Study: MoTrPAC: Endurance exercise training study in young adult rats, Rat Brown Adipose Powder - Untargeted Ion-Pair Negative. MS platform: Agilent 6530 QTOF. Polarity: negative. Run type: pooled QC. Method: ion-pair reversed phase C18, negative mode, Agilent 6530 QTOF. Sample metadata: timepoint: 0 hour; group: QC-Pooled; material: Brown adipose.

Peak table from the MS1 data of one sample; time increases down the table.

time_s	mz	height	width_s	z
893	758.335	5.1e3	8	1
893	920.027	4.8e3	12	-
893	823.257	4.3e3	7	-
893	836.254	3.7e3	5	-
893	677.227	3.4e3	4	-
893	528.276	3.2e3	4	-
893	1013.268	2.8e3	8	1
893	852.585	2.7e3	7	-
894	390.265	9.9e3	5	-
894	566.330	7.8e3	7	1
894	750.072	6.6e3	12	1
894	835.050	5.4e3	12	1
894	500.356	4.4e3	5	-
894	588.311	4.2e3	5	-
894	1005.006	3.7e3	12	-
894	503.334	3.6e3	6	-
894	297.244	2.7e3	12	-
894	930.498	2.3e3	8	-
895	674.358	2.9e3	10	-
895	467.306	2.4e3	4	-
895	493.335	2.4e3	11	-
897	850.468	7.8e3	5	-
897	892.516	7.6e3	6	-
897	714.297	7.1e3	7	-
897	694.235	4.9e3	8	-
897	435.211	4.3e3	6	-
897	303.233	3.5e3	6	-
897	558.293	2.6e3	11	-
897	497.140	2.4e3	11	-
898	279.233	9.3e3	4	1
898	826.469	9.3e3	6	1
898	1002.320	8.1e3	7	1
898	953.494	6.1e3	7	1
898	848.452	5.0e3	6	-
898	482.349	4.6e3	4	1
898	485.324	3.9e3	4	-
898	161.093	2.8e3	5	-
898	812.515	2.8e3	7	-
898	944.941	2.7e3	7	-
898	1026.320	2.5e3	11	1
898	205.083	2.1e3	7	-
899	755.210	9.0e3	4	1
899	1128.586	7.8e3	4	1
899	945.231	7.5e3	5	1
899	687.325	6.6e3	5	1
899	1030.208	4.8e3	5	1
899	1091.640	4.5e3	6	-
899	840.188	4.5e3	8	1
899	1001.561	4.3e3	4	1
899	528.294	4.1e3	9	-
899	446.288	3.8e3	5	-
899	423.250	3.5e3	4	-
899	854.500	3.3e3	5	1
899	1115.183	3.3e3	6	-
899	925.164	3.0e3	5	-
899	986.606	2.6e3	4	-
899	383.292	2.3e3	4	-
899	588.327	2.1e3	5	-
900	656.267	9.4e3	5	1
900	684.348	6.7e3	5	1
900	1114.624	3.5e3	4	-
900	213.186	3.2e3	4	-
900	826.225	2.7e3	5	-
901	557.362	1.0e4	5	1
901	1052.336	8.9e3	9	1
901	948.371	7.0e3	5	1
901	543.306	6.6e3	5	-
901	1104.591	6.1e3	5	1
901	546.283	4.8e3	4	-
901	620.358	4.3e3	5	-
901	540.333	4.0e3	5	-
901	741.246	3.6e3	4	-
901	399.251	3.1e3	4	-
901	1189.566	2.9e3	4	-
901	1121.677	2.4e3	4	1
902	844.517	7.1e3	5	-
902	646.234	6.8e3	7	1
902	412.253	6.5e3	5	-
902	504.308	5.6e3	6	-
902	731.211	4.7e3	5	1
902	1090.622	4.0e3	4	-
902	929.495	3.5e3	13	-
902	522.294	2.7e3	6	-
902	816.188	2.7e3	5	-
902	554.302	2.2e3	9	-
903	558.288	5.5e3	5	1
903	1080.589	5.4e3	4	1
903	1097.678	5.0e3	4	1
903	1165.567	3.5e3	4	1
903	816.486	3.1e3	5	-
903	564.335	2.8e3	8	-
904	1006.208	8.1e3	8	1
904	858.534	7.2e3	6	1
904	881.569	7.0e3	4	1
904	496.268	6.7e3	4	-
904	532.193	5.3e3	5	-
904	349.206	5.3e3	4	-
904	1091.186	5.2e3	8	1
904	271.228	5.0e3	5	-
904	943.511	4.1e3	5	1
